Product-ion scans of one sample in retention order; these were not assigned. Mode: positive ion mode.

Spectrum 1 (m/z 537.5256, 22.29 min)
productMz 104.107 i 457
productMz 184.073 i 999
productMz 281.051 i 349
productMz 282.052 i 457
productMz 299.062 i 300
productMz 300.063 i 335
productMz 416.038 i 458
productMz 463.378 i 330
productMz 477.393 i 308
productMz 478.868 i 564

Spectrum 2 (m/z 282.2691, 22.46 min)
productMz 150.095 i 29
productMz 166.157 i 23
productMz 185.155 i 26
productMz 222.254 i 39
productMz 245.274 i 30
productMz 246.253 i 452
productMz 247.206 i 60
productMz 264.269 i 999
productMz 265.257 i 126

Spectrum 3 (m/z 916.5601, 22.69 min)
productMz 337.024 i 32
productMz 393.088 i 69
productMz 525.180 i 250
productMz 581.244 i 999
productMz 637.307 i 293
productMz 816.941 i 21

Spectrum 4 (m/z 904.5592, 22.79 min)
productMz 268.264 i 35
productMz 393.087 i 56
productMz 525.181 i 223
productMz 581.244 i 999
productMz 637.307 i 315

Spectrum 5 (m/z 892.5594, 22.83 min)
productMz 256.264 i 133
productMz 337.025 i 22
productMz 393.087 i 67
productMz 525.182 i 237
productMz 581.244 i 999
productMz 637.307 i 306

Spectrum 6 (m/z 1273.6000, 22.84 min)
productMz 337.023 i 40
productMz 393.087 i 80
productMz 469.113 i 20
productMz 525.179 i 272
productMz 581.244 i 999
productMz 637.307 i 270

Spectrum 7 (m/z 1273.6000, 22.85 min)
productMz 469.219 i 33
productMz 525.298 i 167
productMz 581.364 i 418
productMz 637.391 i 999

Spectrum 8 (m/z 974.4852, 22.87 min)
productMz 637.460 i 999
productMz 639.728 i 62
productMz 654.575 i 142
productMz 656.434 i 216
productMz 677.614 i 69
productMz 733.620 i 59
productMz 756.669 i 69

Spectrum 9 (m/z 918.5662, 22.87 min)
productMz 393.087 i 67
productMz 525.181 i 101
productMz 526.184 i 233
productMz 527.187 i 141
productMz 581.244 i 393
productMz 582.247 i 999
productMz 583.249 i 840
productMz 637.307 i 88
productMz 638.310 i 292
productMz 639.313 i 285

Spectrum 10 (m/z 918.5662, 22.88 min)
productMz 280.216 i 41
productMz 281.187 i 35
productMz 581.301 i 29
productMz 582.322 i 64
productMz 583.295 i 57
productMz 637.389 i 307
productMz 638.392 i 959
productMz 639.329 i 999

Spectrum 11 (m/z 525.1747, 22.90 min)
productMz 141.071 i 68
productMz 227.048 i 67
productMz 239.048 i 397
productMz 283.111 i 56
productMz 295.111 i 46
productMz 337.026 i 176
productMz 393.089 i 61
productMz 413.057 i 143
productMz 469.120 i 999
productMz 470.124 i 227

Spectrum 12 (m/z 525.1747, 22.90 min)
productMz 227.817 i 57
productMz 239.746 i 657
productMz 284.074 i 31
productMz 295.820 i 137
productMz 331.711 i 39
productMz 337.726 i 89
productMz 393.689 i 46
productMz 412.873 i 41
productMz 413.706 i 748
productMz 468.968 i 999

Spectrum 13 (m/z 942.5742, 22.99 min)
productMz 337.024 i 20
productMz 393.087 i 66
productMz 525.181 i 224
productMz 581.244 i 999
productMz 637.306 i 316

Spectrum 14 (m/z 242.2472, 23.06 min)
productMz 69.091 i 123
productMz 88.102 i 230
productMz 102.113 i 338
productMz 116.113 i 126
productMz 172.169 i 129
productMz 182.069 i 199
productMz 207.187 i 146
productMz 223.133 i 131
productMz 224.158 i 999
productMz 225.263 i 783

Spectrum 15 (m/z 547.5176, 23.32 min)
productMz 104.107 i 443
productMz 105.110 i 117
productMz 146.982 i 30
productMz 487.281 i 138
productMz 488.283 i 999

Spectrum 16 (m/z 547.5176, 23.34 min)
productMz 263.326 i 155
productMz 268.234 i 255
productMz 280.201 i 808
productMz 292.285 i 73
productMz 487.374 i 209
productMz 488.346 i 999
productMz 489.430 i 122
productMz 529.442 i 130
productMz 530.437 i 219
productMz 547.513 i 171

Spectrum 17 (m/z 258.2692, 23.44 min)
productMz 88.051 i 999
productMz 89.050 i 359
productMz 102.032 i 783
productMz 103.028 i 346
productMz 116.065 i 296
productMz 117.043 i 248
productMz 130.072 i 193
productMz 131.129 i 134
productMz 173.149 i 138
productMz 187.167 i 131

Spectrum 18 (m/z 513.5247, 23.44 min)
productMz 110.132 i 53
productMz 256.263 i 447
productMz 257.267 i 999
productMz 258.271 i 424
productMz 335.219 i 56
productMz 367.882 i 57
productMz 416.049 i 60
productMz 420.401 i 63

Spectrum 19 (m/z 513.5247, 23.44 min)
productMz 256.237 i 583
productMz 257.263 i 999
productMz 258.263 i 539

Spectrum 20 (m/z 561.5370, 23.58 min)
productMz 95.086 i 330
productMz 236.127 i 517
productMz 256.265 i 642
productMz 320.196 i 399
productMz 334.237 i 534
productMz 419.756 i 338
productMz 420.319 i 999
productMz 501.343 i 513
productMz 503.249 i 467
productMz 561.531 i 395

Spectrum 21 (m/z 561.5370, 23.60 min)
productMz 256.309 i 220
productMz 271.275 i 117
productMz 289.256 i 306
productMz 306.266 i 999
productMz 420.475 i 192
productMz 433.722 i 313
productMz 434.446 i 258
productMz 503.409 i 228
productMz 543.557 i 413
productMz 544.534 i 266

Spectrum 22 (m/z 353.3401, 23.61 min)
productMz 95.086 i 388
productMz 97.101 i 492
productMz 109.101 i 999
productMz 111.117 i 584
productMz 123.117 i 842
productMz 137.133 i 551
productMz 149.133 i 320
productMz 151.149 i 784
productMz 191.180 i 486
productMz 353.338 i 520

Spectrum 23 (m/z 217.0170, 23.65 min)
productMz 105.114 i 174
productMz 133.086 i 487
productMz 147.050 i 568
productMz 155.156 i 477
productMz 157.010 i 999
productMz 173.111 i 419
productMz 175.210 i 180
productMz 176.011 i 161
productMz 198.115 i 170
productMz 199.065 i 403

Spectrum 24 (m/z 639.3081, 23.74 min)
productMz 184.074 i 24
productMz 393.086 i 21
productMz 394.090 i 38
productMz 395.092 i 32
productMz 526.184 i 89
productMz 527.186 i 191
productMz 576.436 i 21
productMz 582.246 i 222
productMz 583.249 i 999
productMz 639.312 i 276

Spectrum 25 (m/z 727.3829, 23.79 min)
productMz 184.073 i 156
productMz 295.246 i 27
productMz 369.187 i 127
productMz 460.233 i 30
productMz 557.210 i 38
productMz 613.268 i 357
productMz 632.163 i 35
productMz 669.331 i 999
productMz 700.238 i 42
productMz 727.385 i 396

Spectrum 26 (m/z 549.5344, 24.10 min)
productMz 106.024 i 165
productMz 128.953 i 146
productMz 164.930 i 224
productMz 220.956 i 414
productMz 247.244 i 105
productMz 256.264 i 190
productMz 268.264 i 999
productMz 282.279 i 547
productMz 462.270 i 106
productMz 466.239 i 239

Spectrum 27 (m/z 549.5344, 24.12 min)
productMz 184.013 i 53
productMz 247.283 i 26
productMz 265.278 i 32
productMz 268.230 i 539
productMz 282.237 i 999
productMz 294.235 i 20
productMz 531.411 i 51
productMz 532.485 i 212

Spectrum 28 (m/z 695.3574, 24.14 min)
productMz 376.387 i 325
productMz 417.143 i 381
productMz 596.587 i 904
productMz 597.671 i 396
productMz 613.552 i 331
productMz 635.615 i 863
productMz 636.716 i 342
productMz 637.547 i 392
productMz 677.607 i 999
productMz 678.566 i 389

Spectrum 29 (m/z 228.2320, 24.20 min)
productMz 81.073 i 109
productMz 88.023 i 360
productMz 102.093 i 272
productMz 128.103 i 124
productMz 168.044 i 228
productMz 173.085 i 158
productMz 192.193 i 364
productMz 193.105 i 217
productMz 210.164 i 999
productMz 211.168 i 599

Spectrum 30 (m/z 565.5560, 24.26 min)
productMz 265.288 i 24
productMz 266.238 i 35
productMz 267.249 i 29
productMz 282.259 i 531
productMz 283.272 i 999
productMz 284.281 i 526
productMz 547.559 i 20

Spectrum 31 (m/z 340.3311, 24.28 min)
productMz 186.008 i 82
productMz 242.158 i 70
productMz 280.327 i 136
productMz 282.130 i 86
productMz 284.288 i 100
productMz 291.237 i 270
productMz 298.366 i 123
productMz 305.286 i 71
productMz 322.274 i 999
productMz 323.370 i 176

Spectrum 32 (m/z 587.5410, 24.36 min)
productMz 271.243 i 134
productMz 282.333 i 515
productMz 289.296 i 211
productMz 306.233 i 999
productMz 446.374 i 231
productMz 447.071 i 154
productMz 499.464 i 75
productMz 529.547 i 91
productMz 569.654 i 287
productMz 570.469 i 122

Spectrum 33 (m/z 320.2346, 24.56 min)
productMz 95.066 i 234
productMz 109.085 i 156
productMz 150.969 i 143
productMz 163.154 i 160
productMz 189.192 i 170
productMz 245.258 i 135
productMz 263.310 i 243
productMz 301.340 i 556
productMz 302.324 i 999
productMz 303.305 i 131

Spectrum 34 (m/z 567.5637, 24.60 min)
productMz 282.214 i 255
productMz 283.267 i 819
productMz 284.267 i 999
productMz 285.350 i 845
productMz 286.295 i 268
productMz 423.348 i 90
productMz 435.340 i 77
productMz 495.510 i 195
productMz 507.482 i 288
productMz 549.526 i 307

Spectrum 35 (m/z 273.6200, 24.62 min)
productMz 121.093 i 166
productMz 147.128 i 227
productMz 149.183 i 202
productMz 175.164 i 218
productMz 189.222 i 135
productMz 213.012 i 118
productMz 215.218 i 194
productMz 231.269 i 183
productMz 255.185 i 999
productMz 256.033 i 142

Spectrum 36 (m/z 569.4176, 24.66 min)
productMz 284.302 i 35
productMz 285.299 i 59
productMz 288.306 i 999
productMz 428.259 i 170
productMz 429.056 i 76
productMz 497.576 i 47
productMz 509.398 i 102
productMz 533.649 i 32
productMz 550.551 i 92
productMz 551.498 i 324

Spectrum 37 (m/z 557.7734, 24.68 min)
productMz 483.333 i 247
productMz 497.490 i 519
productMz 498.459 i 183
productMz 499.570 i 121
productMz 514.792 i 270
productMz 515.500 i 556
productMz 521.550 i 222
productMz 522.573 i 269
productMz 539.486 i 549
productMz 540.650 i 999

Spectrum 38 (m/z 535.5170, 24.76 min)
productMz 219.213 i 39
productMz 237.235 i 38
productMz 247.273 i 28
productMz 254.254 i 699
productMz 265.295 i 40
productMz 282.279 i 999
productMz 394.447 i 38
productMz 475.514 i 39
productMz 517.563 i 107
productMz 535.521 i 73

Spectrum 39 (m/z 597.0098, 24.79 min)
productMz 263.238 i 304
productMz 280.264 i 220
productMz 282.280 i 424
productMz 314.737 i 204
productMz 315.235 i 849
productMz 315.736 i 273
productMz 348.185 i 320
productMz 349.211 i 206
productMz 350.205 i 999
productMz 351.208 i 157

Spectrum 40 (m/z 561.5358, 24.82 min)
productMz 280.197 i 487
productMz 420.454 i 409
productMz 457.399 i 223
productMz 473.513 i 174
productMz 499.493 i 163
productMz 501.441 i 181
productMz 503.377 i 299
productMz 529.374 i 148
productMz 543.531 i 999
productMz 544.691 i 468

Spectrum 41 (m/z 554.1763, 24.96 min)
productMz 270.304 i 113
productMz 272.302 i 127
productMz 282.310 i 290
productMz 283.305 i 436
productMz 284.287 i 229
productMz 369.410 i 131
productMz 493.488 i 59
productMz 535.543 i 169
productMz 536.471 i 439
productMz 537.519 i 999

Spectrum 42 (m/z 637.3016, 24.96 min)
productMz 356.203 i 31
productMz 393.087 i 60
productMz 525.180 i 218
productMz 581.243 i 999
productMz 637.306 i 301

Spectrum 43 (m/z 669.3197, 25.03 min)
productMz 181.027 i 280
productMz 189.032 i 47
productMz 227.047 i 48
productMz 245.094 i 94
productMz 283.110 i 143
productMz 313.121 i 347
productMz 369.183 i 999
productMz 501.145 i 56
productMz 557.207 i 480
productMz 613.269 i 617

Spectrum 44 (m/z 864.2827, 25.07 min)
productMz 679.820 i 999
productMz 749.156 i 201
productMz 776.706 i 689
productMz 777.792 i 480
productMz 803.567 i 408
productMz 804.619 i 301
productMz 806.747 i 276
productMz 820.500 i 378
productMz 845.990 i 669
productMz 846.705 i 925

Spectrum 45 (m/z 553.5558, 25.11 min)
productMz 248.267 i 32
productMz 265.226 i 25
productMz 266.323 i 39
productMz 270.283 i 333
productMz 271.272 i 583
productMz 272.255 i 326
productMz 282.273 i 504
productMz 283.266 i 999
productMz 284.283 i 565
productMz 535.571 i 26

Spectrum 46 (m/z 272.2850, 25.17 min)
productMz 88.009 i 999
productMz 89.004 i 395
productMz 102.091 i 993
productMz 103.018 i 514
productMz 116.007 i 534
productMz 117.112 i 280
productMz 187.144 i 219
productMz 201.156 i 360
productMz 215.163 i 644
productMz 252.230 i 339

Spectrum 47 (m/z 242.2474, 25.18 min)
productMz 102.131 i 64
productMz 116.106 i 42
productMz 128.088 i 44
productMz 182.181 i 43
productMz 185.212 i 44
productMz 206.232 i 606
productMz 207.172 i 245
productMz 223.242 i 118
productMz 224.193 i 999
productMz 225.238 i 773

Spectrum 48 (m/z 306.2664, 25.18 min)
productMz 119.934 i 991
productMz 128.915 i 999
productMz 147.823 i 835
productMz 153.997 i 924

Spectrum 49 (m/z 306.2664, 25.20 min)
productMz 83.095 i 174
productMz 135.042 i 519
productMz 149.045 i 430
productMz 151.098 i 236
productMz 165.130 i 365
productMz 175.119 i 282
productMz 217.125 i 384
productMz 271.278 i 202
productMz 287.220 i 999
productMz 289.304 i 538

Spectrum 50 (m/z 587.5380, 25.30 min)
productMz 162.970 i 98
productMz 191.171 i 102
productMz 353.384 i 99
productMz 353.414 i 102
productMz 399.188 i 102
productMz 473.356 i 98
productMz 494.003 i 97
productMz 506.120 i 94
productMz 531.265 i 999
productMz 568.968 i 97

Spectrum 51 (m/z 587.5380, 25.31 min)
productMz 282.197 i 261
productMz 306.217 i 376
productMz 440.473 i 123
productMz 446.185 i 171
productMz 447.087 i 245
productMz 530.431 i 131
productMz 531.380 i 999
productMz 532.254 i 244
productMz 569.464 i 764
productMz 570.471 i 333

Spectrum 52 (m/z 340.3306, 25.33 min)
productMz 95.062 i 38
productMz 172.013 i 52
productMz 248.034 i 40
productMz 280.176 i 77
productMz 298.180 i 71
productMz 305.342 i 57
productMz 312.273 i 202
productMz 322.286 i 999
productMz 323.274 i 106
productMz 325.122 i 84

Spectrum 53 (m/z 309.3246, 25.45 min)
productMz 122.961 i 103
productMz 165.130 i 95
productMz 179.102 i 111
productMz 249.270 i 138
productMz 253.157 i 109
productMz 263.254 i 143
productMz 273.296 i 107
productMz 274.196 i 133
productMz 291.241 i 999
productMz 292.233 i 360

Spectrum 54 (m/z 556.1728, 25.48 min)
productMz 415.099 i 999
productMz 415.843 i 204
productMz 495.414 i 227
productMz 496.415 i 88
productMz 513.230 i 239
productMz 521.480 i 95
productMz 537.491 i 376
productMz 538.494 i 815
productMz 539.495 i 360
productMz 547.225 i 87

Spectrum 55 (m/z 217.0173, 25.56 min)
productMz 121.092 i 163
productMz 133.142 i 179
productMz 135.062 i 187
productMz 155.036 i 469
productMz 157.085 i 999
productMz 161.177 i 427
productMz 173.028 i 796
productMz 174.951 i 152
productMz 198.217 i 202
productMz 199.154 i 474

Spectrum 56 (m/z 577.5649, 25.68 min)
productMz 265.252 i 50
productMz 270.223 i 58
productMz 282.242 i 90
productMz 296.264 i 999
productMz 308.265 i 212
productMz 435.411 i 51
productMz 436.479 i 147
productMz 517.400 i 164
productMz 559.532 i 258
productMz 560.528 i 85

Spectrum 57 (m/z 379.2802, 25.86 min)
productMz 151.053 i 46
productMz 193.168 i 49
productMz 219.231 i 58
productMz 265.195 i 57
productMz 291.255 i 57
productMz 318.389 i 48
productMz 319.319 i 174
productMz 323.301 i 136
productMz 361.333 i 999
productMz 362.370 i 96

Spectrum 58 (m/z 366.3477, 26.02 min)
productMz 240.287 i 137
productMz 254.274 i 175
productMz 268.276 i 173
productMz 282.337 i 184
productMz 306.377 i 171
productMz 308.344 i 122
productMz 324.354 i 328
productMz 331.383 i 158
productMz 348.326 i 999
productMz 349.282 i 468

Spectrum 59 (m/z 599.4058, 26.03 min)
productMz 128.954 i 32
productMz 163.111 i 23
productMz 164.116 i 25
productMz 219.175 i 799
productMz 220.178 i 999
productMz 221.181 i 312
productMz 348.022 i 22

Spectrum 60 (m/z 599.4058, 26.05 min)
productMz 203.213 i 35
productMz 204.200 i 27
productMz 219.131 i 912
productMz 220.138 i 999
productMz 221.139 i 414
productMz 525.541 i 41
productMz 526.346 i 45
productMz 580.849 i 34
productMz 581.849 i 124
productMz 582.648 i 112

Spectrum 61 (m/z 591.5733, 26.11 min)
productMz 282.265 i 439
productMz 283.325 i 617
productMz 284.244 i 256
productMz 308.299 i 397
productMz 309.263 i 999
productMz 310.330 i 802
productMz 510.339 i 268
productMz 573.596 i 680
productMz 574.503 i 398
productMz 591.575 i 431

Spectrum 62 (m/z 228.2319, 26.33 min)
productMz 88.091 i 65
productMz 111.112 i 41
productMz 116.098 i 29
productMz 128.007 i 52
productMz 129.143 i 28
productMz 151.181 i 28
productMz 175.217 i 539
productMz 193.104 i 999
productMz 210.176 i 359
productMz 211.171 i 782

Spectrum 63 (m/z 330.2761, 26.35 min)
productMz 189.121 i 29
productMz 203.137 i 35
productMz 257.271 i 35
productMz 269.329 i 40
productMz 270.224 i 366
productMz 287.248 i 205
productMz 295.283 i 56
productMz 311.380 i 395
productMz 312.346 i 999
productMz 313.339 i 246

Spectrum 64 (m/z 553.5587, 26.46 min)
productMz 270.249 i 943
productMz 271.233 i 999
productMz 272.209 i 154
productMz 282.243 i 465
productMz 283.251 i 940
productMz 284.274 i 725
productMz 493.364 i 55
productMz 535.470 i 157
productMz 536.426 i 82
productMz 553.559 i 82

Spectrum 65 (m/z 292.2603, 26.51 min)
productMz 109.087 i 120
productMz 123.074 i 117
productMz 148.976 i 70
productMz 167.129 i 142
productMz 191.238 i 159
productMz 233.053 i 74
productMz 235.251 i 97
productMz 274.328 i 246
productMz 275.268 i 999
productMz 276.245 i 73

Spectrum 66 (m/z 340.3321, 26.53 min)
productMz 212.178 i 44
productMz 256.293 i 98
productMz 270.295 i 74
productMz 282.283 i 85
productMz 284.328 i 104
productMz 298.320 i 160
productMz 305.280 i 44
productMz 312.364 i 184
productMz 322.289 i 999
productMz 323.326 i 199

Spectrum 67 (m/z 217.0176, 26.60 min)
productMz 95.130 i 125
productMz 135.086 i 107
productMz 147.080 i 128
productMz 155.053 i 351
productMz 157.052 i 999
productMz 161.097 i 229
productMz 173.064 i 517
productMz 175.147 i 175
productMz 188.984 i 129
productMz 199.133 i 464

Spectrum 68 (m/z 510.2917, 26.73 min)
productMz 104.107 i 427
productMz 124.938 i 37
productMz 125.000 i 39
productMz 167.980 i 434
productMz 184.074 i 166
productMz 185.991 i 23
productMz 426.310 i 24
productMz 449.241 i 999
productMz 467.252 i 63
productMz 510.293 i 225

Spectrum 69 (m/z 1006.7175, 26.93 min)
productMz 277.138 i 999
productMz 291.166 i 600
productMz 295.180 i 784
productMz 351.317 i 449
productMz 533.482 i 299
productMz 535.426 i 328
productMz 641.508 i 537
productMz 645.533 i 417
productMz 659.503 i 444
productMz 989.697 i 374

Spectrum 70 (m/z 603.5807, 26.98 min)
productMz 273.226 i 65
productMz 279.294 i 22
productMz 291.203 i 202
productMz 296.259 i 445
productMz 308.314 i 999
productMz 543.412 i 22
productMz 545.437 i 89
productMz 585.556 i 72
productMz 586.657 i 31

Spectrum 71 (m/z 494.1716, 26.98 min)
productMz 95.086 i 43
productMz 109.102 i 53
productMz 128.954 i 68
productMz 320.332 i 253
productMz 321.335 i 999
productMz 322.338 i 218
productMz 338.343 i 69
productMz 339.346 i 327
productMz 340.349 i 83
productMz 419.315 i 94

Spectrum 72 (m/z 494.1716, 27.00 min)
productMz 338.396 i 57
productMz 339.407 i 270
productMz 421.446 i 61
productMz 434.450 i 45
productMz 435.518 i 50
productMz 436.519 i 40
productMz 451.510 i 38
productMz 474.560 i 42
productMz 475.455 i 999
productMz 476.456 i 641

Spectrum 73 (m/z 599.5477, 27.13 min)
productMz 405.387 i 252
productMz 514.094 i 227
productMz 515.268 i 211
productMz 539.368 i 303
productMz 541.317 i 378
productMz 543.340 i 414
productMz 555.565 i 207
productMz 581.567 i 999
productMz 582.476 i 621
productMz 591.067 i 225

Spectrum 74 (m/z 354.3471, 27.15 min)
productMz 103.020 i 692
productMz 116.073 i 42
productMz 175.041 i 396
productMz 267.017 i 63
productMz 294.336 i 36
productMz 318.389 i 63
productMz 319.376 i 313
productMz 326.362 i 86
productMz 336.403 i 999
productMz 337.374 i 625

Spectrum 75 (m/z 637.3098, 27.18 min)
productMz 133.086 i 142
productMz 165.032 i 38
productMz 177.113 i 62
productMz 337.025 i 37
productMz 353.188 i 460
productMz 393.087 i 163
productMz 525.176 i 285
productMz 525.244 i 50
productMz 581.235 i 999
productMz 581.309 i 258

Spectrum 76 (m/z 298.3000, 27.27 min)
productMz 95.102 i 26
productMz 111.094 i 28
productMz 164.126 i 27
productMz 199.187 i 40
productMz 227.231 i 37
productMz 261.247 i 60
productMz 262.268 i 389
productMz 263.269 i 539
productMz 280.318 i 595
productMz 281.282 i 999

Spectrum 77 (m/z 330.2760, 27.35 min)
productMz 156.143 i 104
productMz 157.071 i 79
productMz 189.077 i 84
productMz 252.039 i 71
productMz 270.171 i 453
productMz 273.098 i 84
productMz 285.230 i 71
productMz 311.357 i 351
productMz 312.242 i 999
productMz 313.244 i 353

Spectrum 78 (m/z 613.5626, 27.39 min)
productMz 358.266 i 77
productMz 475.547 i 91
productMz 501.679 i 60
productMz 502.578 i 239
productMz 528.151 i 78
productMz 555.329 i 85
productMz 571.578 i 74
productMz 577.336 i 45
productMz 595.584 i 197
productMz 596.573 i 999

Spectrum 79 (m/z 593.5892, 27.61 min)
productMz 261.293 i 34
productMz 280.292 i 38
productMz 296.261 i 571
productMz 297.294 i 836
productMz 298.285 i 999
productMz 459.386 i 34
productMz 510.408 i 285
productMz 575.584 i 101
productMz 576.547 i 85
productMz 584.903 i 135

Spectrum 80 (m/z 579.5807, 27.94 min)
productMz 95.085 i 61
productMz 128.954 i 171
productMz 184.074 i 578
productMz 185.077 i 126
productMz 266.990 i 246
productMz 279.269 i 63
productMz 283.287 i 81
productMz 284.295 i 999
productMz 296.295 i 151
productMz 298.311 i 453

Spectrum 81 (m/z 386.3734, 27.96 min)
productMz 128.954 i 67
productMz 217.122 i 55
productMz 218.125 i 47
productMz 300.326 i 52
productMz 325.332 i 85
productMz 350.378 i 103
productMz 367.376 i 51
productMz 368.389 i 999
productMz 369.283 i 54

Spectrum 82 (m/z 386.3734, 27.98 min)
productMz 304.359 i 110
productMz 326.370 i 41
productMz 328.324 i 21
productMz 350.416 i 70
productMz 368.425 i 999
productMz 369.346 i 193
productMz 377.219 i 20

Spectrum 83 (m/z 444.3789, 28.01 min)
productMz 300.322 i 537
productMz 311.356 i 213
productMz 325.338 i 99
productMz 384.326 i 126
productMz 386.339 i 179
productMz 387.171 i 104
productMz 388.329 i 155
productMz 426.445 i 999
productMz 427.325 i 558
productMz 429.036 i 94

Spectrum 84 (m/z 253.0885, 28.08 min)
productMz 59.038 i 326
productMz 168.925 i 106
productMz 177.061 i 84
productMz 193.121 i 305
productMz 194.990 i 738
productMz 196.169 i 109
productMz 211.029 i 396
productMz 217.147 i 196
productMz 235.115 i 999
productMz 236.232 i 206

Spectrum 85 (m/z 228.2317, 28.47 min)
productMz 71.030 i 177
productMz 88.096 i 181
productMz 128.092 i 904
productMz 151.132 i 233
productMz 168.147 i 497
productMz 186.123 i 263
productMz 187.137 i 195
productMz 193.178 i 787
productMz 210.212 i 999
productMz 211.242 i 551

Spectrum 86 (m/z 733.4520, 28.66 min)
productMz 184.056 i 999
productMz 185.056 i 183
productMz 651.528 i 100
productMz 672.983 i 286
productMz 688.970 i 123
productMz 689.803 i 182
productMz 691.113 i 161
productMz 698.318 i 579
productMz 715.712 i 692
productMz 716.552 i 685

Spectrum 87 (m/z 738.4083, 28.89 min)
productMz 184.073 i 17
productMz 191.143 i 18
productMz 213.125 i 116
productMz 530.263 i 10
productMz 532.278 i 7
productMz 548.274 i 208
productMz 720.398 i 6
productMz 738.408 i 999

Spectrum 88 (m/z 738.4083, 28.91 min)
productMz 184.022 i 21
productMz 213.044 i 50
productMz 457.367 i 31
productMz 530.358 i 41
productMz 532.404 i 48
productMz 548.357 i 999
productMz 549.339 i 131
productMz 679.572 i 21
productMz 720.580 i 60
productMz 723.496 i 21

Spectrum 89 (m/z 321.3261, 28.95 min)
productMz 95.090 i 125
productMz 109.110 i 94
productMz 123.111 i 130
productMz 149.185 i 108
productMz 163.052 i 125
productMz 223.160 i 108
productMz 238.943 i 131
productMz 261.325 i 90
productMz 265.283 i 116
productMz 303.308 i 999

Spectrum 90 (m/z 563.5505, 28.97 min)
productMz 247.239 i 41
productMz 263.313 i 46
productMz 265.294 i 68
productMz 280.265 i 195
productMz 282.292 i 999
productMz 284.326 i 74
productMz 503.455 i 43
productMz 545.551 i 117
productMz 546.605 i 73
productMz 547.516 i 26

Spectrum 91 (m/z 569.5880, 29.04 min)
productMz 128.954 i 146
productMz 130.836 i 47
productMz 147.861 i 41
productMz 164.921 i 163
productMz 206.974 i 62
productMz 284.295 i 565
productMz 285.298 i 999
productMz 286.302 i 603
productMz 312.077 i 45
productMz 551.302 i 47

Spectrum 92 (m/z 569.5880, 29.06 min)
productMz 284.281 i 524
productMz 285.266 i 999
productMz 286.253 i 551

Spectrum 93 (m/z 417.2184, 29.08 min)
productMz 297.305 i 39
productMz 305.123 i 48
productMz 319.116 i 56
productMz 361.192 i 999
productMz 363.167 i 109
productMz 375.397 i 79
productMz 389.459 i 34
productMz 399.355 i 206
productMz 400.412 i 53

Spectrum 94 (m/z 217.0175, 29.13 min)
productMz 105.002 i 206
productMz 147.107 i 111
productMz 155.142 i 711
productMz 157.098 i 999
productMz 161.130 i 204
productMz 173.162 i 250
productMz 175.130 i 414
productMz 175.941 i 177
productMz 198.057 i 123
productMz 199.112 i 771

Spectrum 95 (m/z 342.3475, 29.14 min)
productMz 282.316 i 847
productMz 298.311 i 21
productMz 300.326 i 61
productMz 312.327 i 29
productMz 324.326 i 999

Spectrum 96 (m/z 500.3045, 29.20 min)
productMz 216.960 i 999
productMz 329.123 i 51
productMz 398.290 i 63
productMz 415.181 i 68
productMz 440.290 i 49
productMz 444.451 i 125
productMz 457.880 i 57
productMz 464.517 i 66
productMz 482.467 i 310
productMz 483.409 i 541

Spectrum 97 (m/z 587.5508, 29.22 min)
productMz 304.280 i 247
productMz 445.241 i 527
productMz 446.062 i 217
productMz 499.388 i 219
productMz 506.423 i 173
productMz 527.361 i 228
productMz 529.517 i 374
productMz 551.760 i 249
productMz 569.537 i 999
productMz 570.532 i 574

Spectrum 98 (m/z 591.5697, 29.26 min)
productMz 306.272 i 519
productMz 307.336 i 999
productMz 308.277 i 649
productMz 510.341 i 45
productMz 531.617 i 53
productMz 533.567 i 61
productMz 545.466 i 29
productMz 547.276 i 28
productMz 573.607 i 268
productMz 574.590 i 137

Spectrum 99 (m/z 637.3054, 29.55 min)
productMz 393.087 i 67
productMz 525.180 i 230
productMz 581.243 i 999
productMz 637.306 i 259

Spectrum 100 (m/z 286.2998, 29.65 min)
productMz 88.012 i 698
productMz 88.989 i 221
productMz 102.038 i 640
productMz 103.038 i 286
productMz 116.032 i 212
productMz 117.060 i 140
productMz 187.169 i 212
productMz 201.199 i 177
productMz 215.194 i 243
productMz 268.260 i 999

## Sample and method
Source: Homo sapiens
Acquired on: LTQ Orbitrap Velos
Study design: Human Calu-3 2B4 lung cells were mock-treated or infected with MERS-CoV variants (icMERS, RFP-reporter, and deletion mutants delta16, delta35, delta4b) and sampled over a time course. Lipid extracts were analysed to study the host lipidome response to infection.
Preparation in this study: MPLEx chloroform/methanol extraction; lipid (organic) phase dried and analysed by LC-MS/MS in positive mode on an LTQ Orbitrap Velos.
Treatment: MERS-CoV delta4b mutant infection
Method: lipidomics, positive mode
Time: 12 hours
Material: Calu-3 2B4 cells
Project: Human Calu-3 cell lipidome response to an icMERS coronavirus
